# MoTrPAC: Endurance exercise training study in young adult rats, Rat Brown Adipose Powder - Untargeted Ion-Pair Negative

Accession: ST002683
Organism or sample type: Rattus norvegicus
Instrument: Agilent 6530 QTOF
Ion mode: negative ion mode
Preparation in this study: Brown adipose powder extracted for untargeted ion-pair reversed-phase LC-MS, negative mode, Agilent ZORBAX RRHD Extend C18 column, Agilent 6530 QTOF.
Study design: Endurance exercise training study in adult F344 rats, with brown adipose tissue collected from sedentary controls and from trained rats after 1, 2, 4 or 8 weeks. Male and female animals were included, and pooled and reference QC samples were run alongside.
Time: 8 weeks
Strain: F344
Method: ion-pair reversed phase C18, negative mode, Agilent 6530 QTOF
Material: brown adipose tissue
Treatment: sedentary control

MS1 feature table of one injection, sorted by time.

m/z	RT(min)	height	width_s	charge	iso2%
317.102	2.37	2.7e3	12	-	-
682.253	2.37	2.4e3	13	-	-
538.122	2.37	2.4e3	13	-	-
670.118	2.37	2.2e3	13	-	-
537.220	2.37	2.1e3	5	-	-
759.356	2.37	2.1e3	5	-	-
487.089	2.37	2.1e3	12	-	-
454.216	2.38	1.1e4	7	-	-
665.303	2.38	1.1e4	8	1	-
742.396	2.38	9.5e3	7	1	-
310.151	2.38	9.4e3	9	-	-
383.143	2.38	5.5e3	8	-	-
818.380	2.38	5.0e3	7	-	-
561.171	2.38	4.6e3	10	1	59
748.415	2.38	4.4e3	7	-	-
456.213	2.38	4.4e3	6	-	-
453.195	2.38	4.3e3	9	-	-
677.254	2.38	4.2e3	9	-	-
730.359	2.38	4.1e3	5	-	-
446.190	2.38	4.0e3	6	-	-
614.200	2.38	4.0e3	10	1	-
535.110	2.38	3.9e3	10	-	-
599.268	2.38	3.8e3	5	-	-
424.142	2.38	3.4e3	15	-	-
605.287	2.38	3.4e3	6	-	-
308.046	2.38	3.4e3	14	-	-
380.130	2.38	3.2e3	6	-	-
299.138	2.38	3.1e3	6	-	-
451.202	2.38	3.1e3	5	-	-
901.404	2.38	3.0e3	5	-	-
1060.499	2.38	2.8e3	4	-	-
131.945	2.38	2.8e3	21	-	-
517.139	2.38	2.7e3	22	-	-
460.235	2.38	2.6e3	4	-	-
610.197	2.38	2.6e3	8	-	-
527.195	2.38	2.6e3	4	-	-
576.283	2.38	2.5e3	4	-	-
456.122	2.38	2.5e3	9	-	-
729.236	2.38	2.3e3	6	-	-
601.354	2.38	2.3e3	5	-	-
